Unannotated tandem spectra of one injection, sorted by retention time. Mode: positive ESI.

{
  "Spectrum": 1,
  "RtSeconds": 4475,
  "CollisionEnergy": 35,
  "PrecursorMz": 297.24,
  "productMz": [161.147, 182.963, 197.026, 220.916, 225.272, 237.158, 239.175, 243.132, 251.181, 261.156, 269.298, 279.125, 280.189, 288.174],
  "h": [44, 33, 60, 39, 74, 83, 59, 75, 74, 101, 44, 999, 40, 75]
}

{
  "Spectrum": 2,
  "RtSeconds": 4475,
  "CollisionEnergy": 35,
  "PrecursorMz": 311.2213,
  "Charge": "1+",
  "productMz": [185.165, 193.120, 196.960, 207.130, 237.072, 239.161, 251.287, 253.222, 255.082, 267.245, 269.061, 275.319, 283.341, 293.141],
  "h": [35, 14, 21, 13, 109, 16, 23, 28, 124, 15, 22, 79, 28, 999]
}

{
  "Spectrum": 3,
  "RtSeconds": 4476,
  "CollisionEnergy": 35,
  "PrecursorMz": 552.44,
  "productMz": [211.014, 224.889, 231.121, 285.302, 382.083, 397.888, 467.348, 479.521, 494.296, 508.472, 516.711, 521.400, 534.334, 535.063],
  "h": [312, 364, 135, 131, 347, 84, 286, 307, 398, 424, 333, 156, 999, 704]
}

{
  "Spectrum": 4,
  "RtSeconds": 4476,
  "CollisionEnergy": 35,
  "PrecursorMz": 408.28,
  "productMz": [157.034, 192.926, 229.164, 236.015, 268.044, 275.170, 318.269, 337.284, 338.365, 355.187, 362.350, 373.230, 390.411, 391.269],
  "h": [30, 38, 123, 47, 40, 51, 72, 90, 46, 174, 130, 31, 999, 94]
}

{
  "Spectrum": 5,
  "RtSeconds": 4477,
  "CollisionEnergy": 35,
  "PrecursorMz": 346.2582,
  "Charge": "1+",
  "productMz": [169.180, 223.101, 227.287, 235.220, 241.306, 249.191, 253.292, 272.131, 275.301, 293.317, 310.193, 311.011, 328.124, 329.145],
  "h": [84, 164, 82, 251, 232, 80, 82, 120, 397, 536, 314, 107, 999, 358]
}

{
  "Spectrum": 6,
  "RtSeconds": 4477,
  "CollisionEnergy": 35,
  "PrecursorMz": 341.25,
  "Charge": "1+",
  "productMz": [109.116, 160.997, 182.925, 217.194, 247.279, 253.127, 263.258, 295.215, 305.326, 323.263],
  "h": [13, 30, 14, 15, 32, 10, 12, 25, 28, 999]
}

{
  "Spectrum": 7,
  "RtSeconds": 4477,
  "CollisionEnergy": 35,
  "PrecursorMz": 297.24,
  "productMz": [108.984, 123.074, 196.916, 211.182, 237.281, 238.947, 240.854, 242.865, 253.116, 260.946, 269.073, 279.119, 280.186, 288.132],
  "h": [25, 22, 34, 26, 20, 116, 35, 62, 20, 104, 53, 999, 46, 133]
}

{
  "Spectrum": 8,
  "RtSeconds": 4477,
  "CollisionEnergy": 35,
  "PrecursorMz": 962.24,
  "productMz": [642.066, 647.619, 804.721, 844.381, 863.493, 902.547, 956.920],
  "h": [93, 305, 157, 712, 999, 182, 471]
}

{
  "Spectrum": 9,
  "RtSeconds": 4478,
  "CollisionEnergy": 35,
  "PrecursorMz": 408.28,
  "productMz": [265.313, 295.258, 318.893, 337.306, 341.329, 348.139, 355.190, 356.790, 359.217, 371.673, 372.356, 390.145, 390.895, 399.873],
  "h": [144, 156, 206, 167, 258, 218, 282, 142, 142, 170, 130, 999, 342, 314]
}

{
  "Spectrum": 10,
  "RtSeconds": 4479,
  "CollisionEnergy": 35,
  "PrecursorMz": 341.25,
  "productMz": [121.027, 122.996, 175.187, 208.918, 216.991, 227.159, 259.256, 285.312, 294.200, 300.166, 303.000, 307.358, 313.237, 323.250],
  "h": [29, 31, 168, 86, 31, 50, 66, 30, 34, 61, 45, 33, 53, 999]
}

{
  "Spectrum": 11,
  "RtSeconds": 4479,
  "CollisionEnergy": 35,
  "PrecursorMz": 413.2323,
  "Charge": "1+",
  "productMz": [227.117, 251.086, 255.221, 265.193, 269.168, 271.061, 285.270, 291.353, 297.232, 311.247, 319.166, 325.234, 353.250, 395.316],
  "h": [68, 121, 75, 93, 112, 143, 189, 79, 114, 123, 144, 109, 82, 999]
}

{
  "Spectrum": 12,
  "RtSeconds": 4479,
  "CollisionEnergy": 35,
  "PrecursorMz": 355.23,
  "productMz": [207.130, 225.105, 241.289, 242.222, 249.303, 253.295, 261.289, 265.088, 267.056, 276.209, 313.768, 319.327, 325.779, 337.330],
  "h": [17, 30, 11, 12, 31, 19, 11, 26, 12, 35, 87, 58, 16, 999]
}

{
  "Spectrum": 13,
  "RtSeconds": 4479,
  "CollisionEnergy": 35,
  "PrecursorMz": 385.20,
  "productMz": [241.015, 269.165, 281.094, 283.045, 285.155, 291.238, 294.951, 297.183, 307.118, 319.154, 324.906, 327.355, 349.076, 367.146],
  "h": [137, 129, 120, 76, 80, 96, 246, 333, 111, 147, 494, 91, 101, 999]
}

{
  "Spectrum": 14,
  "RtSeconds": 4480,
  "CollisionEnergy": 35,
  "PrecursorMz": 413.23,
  "productMz": [237.210, 257.091, 265.233, 269.117, 271.157, 283.125, 285.206, 297.309, 299.120, 301.279, 311.272, 319.188, 325.287, 395.324],
  "h": [72, 58, 144, 82, 111, 68, 171, 121, 65, 60, 71, 83, 61, 999]
}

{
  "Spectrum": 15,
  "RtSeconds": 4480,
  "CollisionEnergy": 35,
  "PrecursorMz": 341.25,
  "productMz": [135.145, 142.817, 147.022, 157.132, 160.919, 173.220, 197.229, 231.150, 247.276, 284.144, 295.164, 305.241, 318.038, 322.833],
  "h": [514, 408, 555, 370, 457, 602, 523, 364, 999, 379, 399, 490, 513, 771]
}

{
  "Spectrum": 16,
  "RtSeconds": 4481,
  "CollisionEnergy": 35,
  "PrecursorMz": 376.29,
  "productMz": [153.031, 254.250, 266.206, 286.029, 298.280, 309.311, 323.254, 326.907, 330.364, 331.083, 341.407, 348.265, 359.210, 360.301],
  "h": [148, 180, 152, 920, 213, 204, 218, 242, 209, 175, 737, 188, 999, 290]
}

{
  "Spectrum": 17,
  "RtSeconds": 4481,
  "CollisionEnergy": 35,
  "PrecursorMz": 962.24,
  "productMz": [537.189, 869.772, 882.103, 930.240, 934.008],
  "h": [340, 710, 411, 999, 436]
}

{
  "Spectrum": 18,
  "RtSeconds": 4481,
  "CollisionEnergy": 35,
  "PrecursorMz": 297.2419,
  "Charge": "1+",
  "productMz": [141.051, 176.969, 182.858, 197.128, 207.188, 218.935, 234.951, 238.829, 253.106, 255.041, 261.212, 265.117, 279.046, 279.802],
  "h": [19, 32, 21, 82, 78, 30, 43, 17, 55, 20, 140, 42, 999, 18]
}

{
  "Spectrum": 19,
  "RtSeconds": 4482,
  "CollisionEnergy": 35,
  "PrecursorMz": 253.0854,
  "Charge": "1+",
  "productMz": [105.139, 109.124, 135.146, 151.088, 152.131, 197.092, 207.107, 211.173, 217.140, 225.186, 231.827, 235.155, 238.127, 250.979],
  "h": [54, 96, 96, 999, 79, 159, 126, 68, 225, 90, 139, 593, 694, 68]
}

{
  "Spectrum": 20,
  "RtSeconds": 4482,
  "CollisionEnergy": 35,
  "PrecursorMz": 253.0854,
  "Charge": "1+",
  "productMz": [97.133, 125.109, 126.900, 151.025, 151.999, 153.005, 165.935, 186.159, 197.175, 197.933, 218.154, 225.287, 235.198, 235.954],
  "h": [119, 110, 131, 639, 999, 83, 201, 90, 167, 140, 142, 166, 257, 700]
}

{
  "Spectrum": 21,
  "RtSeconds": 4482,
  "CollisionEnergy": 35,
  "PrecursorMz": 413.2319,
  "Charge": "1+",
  "productMz": [227.091, 241.245, 265.252, 271.216, 283.267, 285.124, 291.059, 301.298, 322.956, 325.260, 339.162, 377.403, 395.338, 403.708],
  "h": [147, 157, 264, 318, 245, 144, 114, 199, 104, 155, 132, 121, 999, 96]
}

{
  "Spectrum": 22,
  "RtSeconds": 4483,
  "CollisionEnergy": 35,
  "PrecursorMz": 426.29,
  "productMz": [181.112, 213.128, 245.263, 293.188, 335.201, 336.822, 343.234, 354.727, 379.912, 390.069, 391.011, 399.333, 408.225, 409.257],
  "h": [115, 259, 183, 233, 140, 136, 249, 215, 125, 123, 125, 129, 999, 210]
}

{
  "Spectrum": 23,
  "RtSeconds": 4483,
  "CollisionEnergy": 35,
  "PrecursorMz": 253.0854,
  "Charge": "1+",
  "productMz": [103.084, 128.970, 139.165, 146.833, 151.030, 152.050, 166.834, 169.204, 178.955, 207.236, 217.274, 225.115, 235.157, 238.300],
  "h": [50, 105, 45, 39, 999, 108, 63, 72, 44, 40, 51, 178, 222, 150]
}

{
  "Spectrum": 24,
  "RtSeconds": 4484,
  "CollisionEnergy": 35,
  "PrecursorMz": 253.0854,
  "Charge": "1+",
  "productMz": [111.026, 150.946, 152.068, 180.106, 190.119, 211.173, 217.121, 218.028, 225.206, 226.107, 236.169, 238.141, 239.167, 251.022],
  "h": [57, 999, 452, 57, 67, 77, 160, 59, 116, 186, 437, 55, 72, 61]
}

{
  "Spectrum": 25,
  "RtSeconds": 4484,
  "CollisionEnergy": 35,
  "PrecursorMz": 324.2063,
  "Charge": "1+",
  "productMz": [212.233, 268.167, 306.114],
  "h": [24, 999, 13]
}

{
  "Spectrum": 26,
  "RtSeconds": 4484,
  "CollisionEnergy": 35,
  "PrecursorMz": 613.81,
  "productMz": [314.092, 331.301, 433.444, 443.368, 445.500, 493.352, 495.479, 501.100, 553.192, 582.964, 593.850, 595.366, 596.402, 604.565],
  "h": [98, 124, 193, 111, 124, 295, 155, 150, 128, 165, 344, 999, 350, 461]
}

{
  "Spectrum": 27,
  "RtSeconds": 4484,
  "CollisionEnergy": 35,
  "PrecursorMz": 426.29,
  "productMz": [133.149, 139.138, 185.032, 189.205, 243.079, 245.160, 272.938, 281.207, 314.237, 366.069, 367.370, 380.131, 383.934, 408.173],
  "h": [122, 149, 184, 279, 130, 212, 111, 137, 121, 239, 264, 231, 142, 999]
}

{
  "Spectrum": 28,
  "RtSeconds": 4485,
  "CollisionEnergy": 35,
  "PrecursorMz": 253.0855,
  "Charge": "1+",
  "productMz": [102.988, 128.901, 150.907, 151.963, 165.067, 167.197, 181.933, 183.161, 197.073, 211.202, 225.028, 235.147, 238.114, 239.069],
  "h": [47, 163, 999, 64, 73, 75, 117, 48, 143, 57, 80, 377, 125, 56]
}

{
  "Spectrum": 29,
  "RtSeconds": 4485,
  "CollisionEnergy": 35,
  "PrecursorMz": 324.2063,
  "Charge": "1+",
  "productMz": [212.116, 268.227, 306.353],
  "h": [23, 999, 10]
}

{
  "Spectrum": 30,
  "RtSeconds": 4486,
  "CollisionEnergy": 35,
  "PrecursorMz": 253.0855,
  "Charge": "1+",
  "productMz": [125.040, 128.995, 130.027, 150.983, 151.972, 156.847, 197.125, 217.050, 218.104, 225.140, 225.942, 235.920, 238.033, 239.073],
  "h": [43, 56, 40, 999, 213, 45, 83, 66, 100, 81, 64, 281, 170, 48]
}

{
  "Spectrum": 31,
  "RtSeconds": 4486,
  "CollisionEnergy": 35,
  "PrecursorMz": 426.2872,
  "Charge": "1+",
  "productMz": [123.084, 140.924, 163.094, 264.092, 280.811, 285.304, 309.267, 332.233, 336.839, 349.830, 355.090, 398.351, 408.161, 409.347],
  "h": [34, 64, 96, 148, 119, 29, 24, 26, 157, 67, 56, 246, 999, 98]
}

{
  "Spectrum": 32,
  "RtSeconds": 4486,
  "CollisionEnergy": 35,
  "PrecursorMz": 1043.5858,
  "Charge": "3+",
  "productMz": [1761.605, 1861.965, 1881.349, 1895.695, 1953.337, 1958.756, 1961.278, 1966.926, 1968.821, 1977.492, 1985.835, 1992.617, 1995.587, 1998.923],
  "h": [92, 135, 113, 123, 94, 394, 197, 178, 534, 99, 999, 662, 109, 631]
}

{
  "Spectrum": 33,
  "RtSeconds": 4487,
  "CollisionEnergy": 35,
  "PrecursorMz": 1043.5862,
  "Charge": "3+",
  "productMz": [1828.907, 1864.459, 1870.373, 1877.579, 1930.995, 1939.851, 1965.644, 1968.905, 1973.835, 1975.577, 1979.419, 1980.492, 1989.667, 1996.764],
  "h": [985, 178, 280, 243, 314, 512, 169, 176, 999, 297, 221, 256, 214, 362]
}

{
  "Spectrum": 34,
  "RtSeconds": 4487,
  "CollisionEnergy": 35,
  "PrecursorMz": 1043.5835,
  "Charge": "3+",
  "productMz": [1749.597, 1894.651, 1922.326, 1933.278, 1939.242, 1943.844, 1955.450, 1975.190, 1978.238, 1980.324, 1984.211, 1988.162, 1998.108, 1999.559],
  "h": [94, 303, 117, 999, 377, 136, 103, 155, 256, 174, 93, 102, 117, 93]
}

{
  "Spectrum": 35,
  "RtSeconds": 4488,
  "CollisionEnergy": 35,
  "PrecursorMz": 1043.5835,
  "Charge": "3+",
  "productMz": [1808.242, 1860.455, 1882.751, 1886.451, 1935.246, 1956.706, 1958.841, 1963.497, 1972.511, 1973.356, 1978.687, 1986.065, 1992.445, 1996.031],
  "h": [168, 177, 235, 147, 188, 164, 103, 111, 136, 132, 124, 999, 333, 135]
}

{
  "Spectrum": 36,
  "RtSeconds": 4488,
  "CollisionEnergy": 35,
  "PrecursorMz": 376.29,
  "productMz": [172.965, 192.103, 208.088, 227.031, 239.022, 256.002, 266.894, 285.147, 294.977, 326.840, 341.315, 358.109, 359.200, 360.722],
  "h": [75, 173, 99, 147, 137, 228, 87, 99, 113, 522, 831, 367, 999, 152]
}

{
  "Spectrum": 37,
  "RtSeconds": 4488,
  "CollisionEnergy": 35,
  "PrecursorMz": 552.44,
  "productMz": [318.914, 493.471, 511.194],
  "h": [674, 999, 821]
}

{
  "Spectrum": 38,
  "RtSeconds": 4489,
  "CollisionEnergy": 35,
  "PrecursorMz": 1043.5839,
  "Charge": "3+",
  "productMz": [1838.087, 1893.041, 1924.627, 1943.351, 1950.908, 1965.938, 1968.403, 1969.166, 1976.164, 1978.163, 1978.946, 1984.403, 1995.501, 1996.475],
  "h": [64, 83, 125, 82, 999, 512, 83, 82, 506, 83, 113, 359, 86, 67]
}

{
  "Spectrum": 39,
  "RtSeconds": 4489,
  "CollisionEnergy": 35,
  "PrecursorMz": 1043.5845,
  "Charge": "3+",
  "productMz": [1910.952, 1924.380, 1926.036, 1951.770, 1958.720, 1965.146, 1969.201, 1971.947, 1980.017, 1981.319, 1987.849, 1991.830, 1994.179, 1997.888],
  "h": [294, 264, 615, 802, 755, 803, 627, 999, 393, 223, 564, 283, 453, 574]
}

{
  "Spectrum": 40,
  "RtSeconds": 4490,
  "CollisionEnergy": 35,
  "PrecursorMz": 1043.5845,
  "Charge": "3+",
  "productMz": [1908.760, 1919.915, 1925.017, 1928.411, 1941.826, 1948.435, 1953.341, 1958.645, 1959.616, 1964.762, 1974.552, 1989.184, 1996.126, 1999.812],
  "h": [413, 458, 420, 409, 241, 322, 850, 487, 272, 569, 999, 401, 293, 239]
}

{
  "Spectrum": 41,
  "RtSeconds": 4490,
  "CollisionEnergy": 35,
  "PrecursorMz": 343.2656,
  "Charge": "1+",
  "productMz": [151.171, 255.157, 294.287, 325.298],
  "h": [12, 21, 19, 999]
}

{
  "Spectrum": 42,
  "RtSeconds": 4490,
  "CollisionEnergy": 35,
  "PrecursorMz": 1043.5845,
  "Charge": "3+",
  "productMz": [1858.592, 1902.150, 1909.185, 1913.326, 1929.437, 1935.525, 1949.899, 1954.663, 1966.191, 1969.335, 1977.642, 1978.618, 1982.763, 1983.707],
  "h": [999, 875, 781, 850, 335, 298, 490, 261, 315, 757, 466, 701, 619, 565]
}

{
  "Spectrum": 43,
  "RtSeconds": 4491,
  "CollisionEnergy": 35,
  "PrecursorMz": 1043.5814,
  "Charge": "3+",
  "productMz": [964.924, 1765.162, 1864.823, 1915.264, 1931.062, 1948.629, 1973.253, 1974.777, 1976.461, 1978.058, 1981.042, 1984.945, 1986.765, 1999.682],
  "h": [269, 302, 340, 721, 537, 263, 323, 400, 699, 452, 187, 999, 259, 635]
}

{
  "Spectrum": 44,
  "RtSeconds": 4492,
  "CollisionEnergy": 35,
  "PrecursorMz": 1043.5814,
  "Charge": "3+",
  "productMz": [1872.586, 1894.300, 1908.263, 1924.635, 1932.543, 1939.536, 1941.979, 1971.441, 1982.963, 1989.309, 1992.387, 1994.661, 1996.270, 1999.344],
  "h": [643, 588, 275, 435, 180, 136, 155, 169, 540, 806, 420, 131, 999, 209]
}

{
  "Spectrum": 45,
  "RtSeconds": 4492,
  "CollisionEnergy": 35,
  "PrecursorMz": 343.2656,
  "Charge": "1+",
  "productMz": [247.064, 253.163, 269.269, 289.084, 307.246, 325.264],
  "h": [13, 13, 11, 12, 43, 999]
}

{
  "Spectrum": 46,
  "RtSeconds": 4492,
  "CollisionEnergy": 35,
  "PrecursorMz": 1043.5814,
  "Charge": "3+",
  "productMz": [1812.921, 1856.840, 1871.487, 1910.405, 1912.746, 1916.322, 1937.353, 1952.744, 1963.580, 1975.113, 1981.619, 1982.928, 1987.636, 1989.566],
  "h": [15, 36, 41, 42, 21, 14, 22, 31, 105, 38, 29, 37, 999, 41]
}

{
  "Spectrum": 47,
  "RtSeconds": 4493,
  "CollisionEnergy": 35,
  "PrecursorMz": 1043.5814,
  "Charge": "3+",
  "productMz": [1768.740, 1787.257, 1803.845, 1939.719, 1951.026, 1955.758, 1964.012, 1980.224, 1983.743, 1987.847, 1988.706, 1990.189, 1993.769, 1996.126],
  "h": [230, 192, 269, 325, 619, 234, 297, 946, 207, 236, 242, 999, 215, 387]
}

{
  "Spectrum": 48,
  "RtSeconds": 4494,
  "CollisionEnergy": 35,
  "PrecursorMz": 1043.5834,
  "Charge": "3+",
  "productMz": [1712.999, 1904.764, 1928.534, 1949.842, 1959.837, 1960.837, 1963.311, 1969.088, 1972.945, 1979.035, 1980.166, 1983.668, 1992.543, 1998.266],
  "h": [179, 410, 82, 173, 999, 760, 240, 211, 381, 117, 87, 138, 269, 119]
}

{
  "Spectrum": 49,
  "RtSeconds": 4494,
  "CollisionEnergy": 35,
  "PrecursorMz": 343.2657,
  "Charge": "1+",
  "productMz": [240.993, 307.078, 312.119, 325.350],
  "h": [11, 42, 10, 999]
}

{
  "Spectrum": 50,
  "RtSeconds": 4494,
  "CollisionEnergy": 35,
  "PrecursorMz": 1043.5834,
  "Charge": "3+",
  "productMz": [1842.921, 1846.790, 1903.441, 1928.374, 1939.209, 1942.196, 1942.928, 1968.818, 1980.164, 1982.626, 1983.429, 1987.126, 1991.421, 1994.487],
  "h": [69, 60, 41, 31, 52, 41, 30, 66, 217, 999, 159, 105, 44, 65]
}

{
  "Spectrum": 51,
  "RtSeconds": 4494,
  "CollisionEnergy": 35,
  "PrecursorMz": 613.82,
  "productMz": [277.211, 309.311, 353.041, 398.358, 438.346, 445.378, 452.137, 488.326, 517.358, 525.129, 553.407, 584.115, 585.372, 595.656],
  "h": [347, 291, 124, 168, 164, 234, 834, 107, 999, 517, 326, 317, 466, 832]
}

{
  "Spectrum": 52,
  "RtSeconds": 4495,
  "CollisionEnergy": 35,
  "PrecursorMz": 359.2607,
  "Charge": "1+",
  "productMz": [154.836, 211.226, 225.270, 255.117, 269.203, 280.926, 298.069, 309.948, 313.036, 323.328, 329.001, 335.415, 340.814, 341.423],
  "h": [23, 96, 47, 33, 108, 27, 75, 110, 45, 42, 19, 124, 580, 999]
}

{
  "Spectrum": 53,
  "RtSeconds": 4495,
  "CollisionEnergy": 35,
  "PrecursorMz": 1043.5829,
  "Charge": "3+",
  "productMz": [1764.839, 1860.402, 1861.819, 1915.620, 1924.630, 1934.178, 1957.313, 1967.571, 1974.127, 1982.476, 1989.995, 1991.934, 1993.079, 1999.292],
  "h": [449, 406, 360, 696, 299, 321, 443, 236, 332, 436, 160, 999, 178, 264]
}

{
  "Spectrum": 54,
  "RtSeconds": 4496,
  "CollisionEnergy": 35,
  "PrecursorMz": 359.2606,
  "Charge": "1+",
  "productMz": [153.062, 168.156, 171.071, 199.168, 233.065, 251.306, 298.268, 299.309, 302.125, 313.363, 323.189, 326.965, 341.280, 347.717],
  "h": [13, 15, 21, 21, 38, 135, 25, 43, 12, 15, 70, 20, 999, 39]
}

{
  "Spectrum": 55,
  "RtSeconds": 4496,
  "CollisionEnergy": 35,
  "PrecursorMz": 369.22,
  "productMz": [151.044, 178.836, 193.106, 196.771, 225.119, 262.971, 267.269, 274.989, 281.285, 295.266, 297.199, 327.259, 333.127, 351.225],
  "h": [174, 160, 146, 106, 167, 182, 246, 106, 240, 182, 152, 256, 141, 999]
}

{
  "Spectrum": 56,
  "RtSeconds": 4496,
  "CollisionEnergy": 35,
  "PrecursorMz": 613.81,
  "productMz": [279.293, 337.946, 341.276, 433.447, 452.187, 493.048, 523.779, 553.193, 567.560, 577.419, 594.222, 595.188, 596.070, 596.686],
  "h": [237, 607, 339, 314, 405, 269, 298, 446, 300, 419, 999, 662, 925, 728]
}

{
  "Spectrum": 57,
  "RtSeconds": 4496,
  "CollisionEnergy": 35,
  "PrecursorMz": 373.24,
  "productMz": [168.996, 224.941, 229.198, 281.234, 282.875, 287.036, 319.281, 324.359, 338.236, 342.281, 354.995, 355.655, 356.284, 358.192],
  "h": [196, 294, 155, 457, 999, 490, 347, 182, 303, 271, 416, 159, 289, 154]
}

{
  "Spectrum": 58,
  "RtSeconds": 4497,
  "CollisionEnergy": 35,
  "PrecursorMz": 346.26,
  "productMz": [125.877, 136.903, 141.093, 153.079, 175.000, 193.236, 202.157, 210.935, 217.931, 223.171, 273.945, 311.172, 328.315, 329.224],
  "h": [69, 163, 82, 78, 130, 77, 101, 76, 131, 229, 388, 150, 999, 187]
}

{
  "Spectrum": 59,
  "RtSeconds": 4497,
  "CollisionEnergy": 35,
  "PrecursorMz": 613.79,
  "productMz": [313.157, 369.011, 402.666, 409.473, 414.453, 415.167, 449.463, 483.324, 489.514, 493.230, 514.497, 518.459, 570.018, 596.438],
  "h": [584, 205, 280, 570, 388, 212, 212, 288, 213, 761, 294, 240, 676, 999]
}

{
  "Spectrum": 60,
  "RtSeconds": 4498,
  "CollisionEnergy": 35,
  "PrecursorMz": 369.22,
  "productMz": [154.940, 193.113, 221.150, 227.141, 235.231, 253.254, 263.129, 267.281, 278.819, 281.249, 289.363, 291.260, 327.212, 351.399],
  "h": [65, 85, 115, 70, 85, 86, 130, 157, 72, 668, 210, 117, 248, 999]
}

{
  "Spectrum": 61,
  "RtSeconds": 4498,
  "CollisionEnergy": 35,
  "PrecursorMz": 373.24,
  "productMz": [173.218, 206.855, 211.124, 241.097, 243.099, 265.010, 279.186, 283.272, 286.967, 302.746, 327.296, 355.189, 355.993, 365.357],
  "h": [75, 62, 75, 64, 85, 72, 166, 325, 67, 124, 64, 999, 63, 55]
}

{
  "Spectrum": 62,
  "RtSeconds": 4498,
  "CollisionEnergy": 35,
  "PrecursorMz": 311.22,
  "productMz": [135.116, 155.105, 159.065, 181.177, 217.082, 221.125, 227.259, 239.295, 253.210, 265.186, 275.250, 279.694, 293.304, 301.768],
  "h": [16, 15, 14, 30, 18, 34, 14, 20, 70, 59, 83, 19, 999, 14]
}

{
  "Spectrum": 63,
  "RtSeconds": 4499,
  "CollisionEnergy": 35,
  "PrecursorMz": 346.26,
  "productMz": [145.075, 221.078, 235.136, 241.150, 249.055, 251.147, 254.964, 275.146, 279.221, 293.286, 311.368, 314.136, 328.182, 329.188],
  "h": [74, 83, 240, 208, 127, 137, 120, 218, 148, 248, 143, 86, 999, 223]
}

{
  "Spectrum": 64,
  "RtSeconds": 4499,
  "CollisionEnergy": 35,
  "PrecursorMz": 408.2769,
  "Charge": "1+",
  "productMz": [209.082, 271.041, 305.987, 318.358, 323.171, 337.364, 341.207, 355.030, 359.262, 362.266, 364.022, 372.987, 390.252, 391.451],
  "h": [93, 259, 139, 111, 304, 243, 113, 262, 100, 190, 160, 173, 999, 238]
}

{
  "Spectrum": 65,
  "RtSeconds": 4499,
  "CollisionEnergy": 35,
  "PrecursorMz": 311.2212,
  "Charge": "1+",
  "productMz": [148.985, 166.820, 185.111, 197.022, 221.123, 223.207, 247.192, 251.131, 253.210, 265.152, 267.213, 270.322, 275.182, 293.229],
  "h": [27, 21, 89, 44, 19, 19, 44, 43, 51, 43, 41, 25, 173, 999]
}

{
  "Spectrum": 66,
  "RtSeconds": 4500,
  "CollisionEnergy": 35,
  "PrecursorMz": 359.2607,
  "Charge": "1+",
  "productMz": [196.904, 322.988, 341.407, 342.089],
  "h": [65, 52, 999, 100]
}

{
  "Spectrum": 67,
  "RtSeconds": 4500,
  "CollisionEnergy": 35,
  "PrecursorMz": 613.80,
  "productMz": [179.082, 211.151, 433.158, 450.423, 455.532, 499.156, 508.268, 526.569, 533.385, 536.602, 553.355, 567.702],
  "h": [278, 144, 278, 417, 311, 555, 583, 386, 531, 366, 999, 482]
}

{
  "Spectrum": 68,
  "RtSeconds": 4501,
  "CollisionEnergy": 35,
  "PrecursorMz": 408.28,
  "productMz": [167.203, 241.119, 293.068, 299.875, 339.373, 351.232, 357.065, 364.329, 373.281, 377.235, 390.407, 391.463],
  "h": [294, 192, 999, 866, 339, 290, 459, 573, 639, 941, 372, 998]
}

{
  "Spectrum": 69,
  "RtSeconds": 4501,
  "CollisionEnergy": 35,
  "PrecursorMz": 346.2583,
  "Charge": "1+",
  "productMz": [126.979, 179.222, 199.036, 201.021, 213.071, 227.270, 253.185, 275.337, 279.246, 293.335, 310.230, 311.181, 328.220, 329.141],
  "h": [187, 301, 460, 271, 192, 368, 184, 377, 315, 999, 678, 387, 637, 292]
}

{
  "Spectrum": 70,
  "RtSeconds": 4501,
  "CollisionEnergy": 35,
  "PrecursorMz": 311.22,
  "productMz": [149.185, 155.169, 196.908, 223.114, 225.113, 226.925, 228.111, 251.080, 253.030, 270.172, 275.266, 276.231, 283.110, 293.181],
  "h": [66, 57, 59, 51, 98, 38, 39, 53, 106, 99, 55, 56, 99, 999]
}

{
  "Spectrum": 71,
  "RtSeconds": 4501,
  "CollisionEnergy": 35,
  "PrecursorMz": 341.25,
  "productMz": [121.074, 134.934, 182.788, 196.814, 225.215, 231.075, 251.191, 259.232, 283.054, 295.151, 297.102, 305.369, 306.935, 323.337],
  "h": [55, 17, 28, 19, 16, 54, 30, 26, 52, 74, 22, 36, 26, 999]
}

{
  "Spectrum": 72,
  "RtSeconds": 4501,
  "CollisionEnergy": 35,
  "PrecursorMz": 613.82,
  "productMz": [254.298, 367.009, 425.240, 441.504, 448.395, 459.443, 481.283, 489.541, 508.269, 541.107, 581.411, 595.280, 596.237],
  "h": [78, 151, 184, 100, 254, 160, 87, 145, 435, 418, 557, 999, 193]
}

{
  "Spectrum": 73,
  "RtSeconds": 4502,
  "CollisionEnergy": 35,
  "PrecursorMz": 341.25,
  "productMz": [104.946, 107.062, 108.976, 120.937, 135.118, 169.131, 207.078, 227.273, 245.184, 263.297, 295.061, 299.343, 305.236, 323.273],
  "h": [16, 15, 19, 31, 16, 18, 14, 15, 32, 16, 34, 32, 93, 999]
}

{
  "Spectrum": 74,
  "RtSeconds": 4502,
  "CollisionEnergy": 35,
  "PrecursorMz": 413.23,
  "productMz": [212.963, 220.162, 271.188, 282.331, 285.067, 291.149, 293.057, 297.365, 319.306, 322.393, 323.693, 355.441, 395.215, 396.148],
  "h": [128, 125, 89, 180, 117, 166, 164, 160, 123, 139, 225, 132, 999, 120]
}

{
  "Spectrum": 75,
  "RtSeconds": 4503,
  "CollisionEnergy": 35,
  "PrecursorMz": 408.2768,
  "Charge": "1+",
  "productMz": [154.823, 236.186, 247.090, 256.168, 269.289, 270.230, 282.944, 299.254, 313.762, 341.258, 355.092, 372.173, 390.296, 391.315],
  "h": [139, 98, 160, 382, 116, 132, 89, 123, 255, 117, 542, 103, 999, 167]
}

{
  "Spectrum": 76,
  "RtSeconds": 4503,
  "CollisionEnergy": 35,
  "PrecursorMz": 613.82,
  "productMz": [310.985, 367.395, 413.399, 595.308],
  "h": [999, 882, 453, 269]
}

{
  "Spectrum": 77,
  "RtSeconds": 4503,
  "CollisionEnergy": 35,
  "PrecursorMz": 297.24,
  "productMz": [96.959, 109.037, 166.912, 195.165, 197.100, 219.135, 225.189, 239.084, 251.007, 254.187, 256.126, 259.806, 261.157, 279.236],
  "h": [24, 33, 22, 29, 47, 31, 67, 63, 47, 28, 23, 33, 169, 999]
}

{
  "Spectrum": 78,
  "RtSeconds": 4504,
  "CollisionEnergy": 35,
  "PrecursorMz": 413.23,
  "productMz": [254.957, 263.215, 297.326, 322.049, 325.251, 339.911, 341.389, 366.432, 378.327, 395.290],
  "h": [102, 116, 420, 99, 39, 78, 45, 102, 42, 999]
}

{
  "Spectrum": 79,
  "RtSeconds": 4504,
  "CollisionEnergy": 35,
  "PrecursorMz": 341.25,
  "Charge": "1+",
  "productMz": [108.978, 121.077, 145.068, 149.061, 183.155, 205.221, 210.954, 223.183, 247.184, 251.060, 280.942, 295.171, 305.204, 323.363],
  "h": [35, 45, 23, 20, 29, 22, 41, 27, 41, 32, 20, 31, 70, 999]
}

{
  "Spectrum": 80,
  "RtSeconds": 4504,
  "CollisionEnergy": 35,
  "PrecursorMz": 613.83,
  "productMz": [355.664, 365.141, 425.409, 470.305, 523.128, 555.453, 559.139, 569.171, 593.021, 594.994, 595.599, 596.950],
  "h": [167, 205, 347, 184, 204, 108, 224, 485, 462, 224, 92, 999]
}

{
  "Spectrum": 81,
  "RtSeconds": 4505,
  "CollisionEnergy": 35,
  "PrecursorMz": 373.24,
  "productMz": [131.108, 191.172, 197.238, 199.123, 228.100, 244.197, 281.198, 281.937, 282.981, 283.783, 325.154, 327.768, 342.164, 355.269],
  "h": [40, 53, 58, 75, 65, 71, 134, 41, 132, 60, 50, 113, 47, 999]
}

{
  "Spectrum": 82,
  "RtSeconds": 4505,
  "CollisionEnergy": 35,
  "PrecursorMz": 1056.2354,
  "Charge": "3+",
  "productMz": [1906.818, 1918.980, 1922.101, 1937.034, 1947.734, 1949.291, 1963.040, 1965.340, 1966.013, 1979.841, 1981.830, 1984.033, 1988.103, 1994.173],
  "h": [93, 93, 261, 144, 112, 389, 136, 165, 480, 341, 92, 127, 105, 999]
}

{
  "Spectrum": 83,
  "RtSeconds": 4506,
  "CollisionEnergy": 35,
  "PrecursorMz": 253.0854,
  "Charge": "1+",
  "productMz": [128.911, 139.085, 141.039, 150.966, 151.980, 163.136, 179.053, 197.149, 198.886, 211.166, 217.148, 225.006, 235.212, 238.163],
  "h": [113, 54, 42, 999, 64, 34, 78, 60, 46, 75, 97, 113, 491, 289]
}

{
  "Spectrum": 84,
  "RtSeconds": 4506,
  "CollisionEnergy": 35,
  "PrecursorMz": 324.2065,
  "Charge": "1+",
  "productMz": [212.153, 268.195, 304.334, 306.020],
  "h": [22, 999, 11, 16]
}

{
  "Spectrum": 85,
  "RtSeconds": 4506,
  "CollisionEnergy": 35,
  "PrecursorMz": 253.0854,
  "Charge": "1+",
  "productMz": [134.069, 150.988, 151.905, 174.954, 182.152, 207.795, 218.278, 223.234, 236.075, 238.250],
  "h": [230, 999, 677, 468, 275, 171, 316, 558, 578, 455]
}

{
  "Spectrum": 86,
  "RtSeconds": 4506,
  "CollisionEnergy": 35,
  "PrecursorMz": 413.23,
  "productMz": [142.964, 187.171, 237.195, 240.172, 241.245, 255.258, 283.166, 285.339, 297.187, 300.230, 319.356, 354.714, 395.395, 396.225],
  "h": [122, 68, 99, 68, 104, 227, 104, 424, 115, 71, 297, 145, 999, 159]
}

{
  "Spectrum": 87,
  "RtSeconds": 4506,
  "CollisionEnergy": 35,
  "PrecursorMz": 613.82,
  "productMz": [333.328, 391.405, 403.227, 432.968, 441.278, 483.559, 501.455, 503.798, 512.780, 551.355, 554.476, 568.393, 591.407, 596.400],
  "h": [439, 888, 419, 449, 714, 694, 999, 539, 599, 851, 313, 335, 812, 502]
}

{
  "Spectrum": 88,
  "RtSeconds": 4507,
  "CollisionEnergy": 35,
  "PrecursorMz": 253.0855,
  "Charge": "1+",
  "productMz": [106.890, 122.893, 146.895, 150.943, 152.136, 171.039, 207.164, 210.101, 217.001, 225.020, 235.240, 238.123, 239.259, 251.289],
  "h": [24, 23, 23, 999, 80, 36, 178, 94, 110, 110, 324, 364, 51, 27]
}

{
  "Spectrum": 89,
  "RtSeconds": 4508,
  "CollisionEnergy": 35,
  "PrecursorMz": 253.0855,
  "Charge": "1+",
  "productMz": [125.037, 128.991, 151.103, 152.017, 166.948, 178.188, 183.167, 185.995, 190.885, 217.949, 219.208, 225.064, 236.098, 245.210],
  "h": [161, 84, 493, 797, 116, 142, 156, 149, 84, 312, 279, 60, 999, 401]
}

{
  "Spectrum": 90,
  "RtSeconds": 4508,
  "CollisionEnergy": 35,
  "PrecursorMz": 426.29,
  "productMz": [140.970, 163.068, 202.954, 250.236, 326.208, 337.419, 341.393, 350.790, 363.076, 377.045, 380.136, 385.072, 408.352, 409.256],
  "h": [153, 201, 411, 409, 224, 349, 198, 207, 162, 181, 420, 752, 999, 599]
}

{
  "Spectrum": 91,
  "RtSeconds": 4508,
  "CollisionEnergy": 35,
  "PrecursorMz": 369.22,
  "productMz": [195.887, 211.034, 227.097, 228.204, 234.201, 237.293, 241.048, 252.958, 267.246, 281.129, 295.330, 297.809, 323.125, 351.335],
  "h": [243, 296, 339, 285, 264, 229, 315, 724, 644, 381, 282, 255, 287, 999]
}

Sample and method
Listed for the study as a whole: food metagenome, blank sample
MS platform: LTQ-FT (Thermo Fisher Scientific)
Run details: food: Honey; organism: food metagenome
Data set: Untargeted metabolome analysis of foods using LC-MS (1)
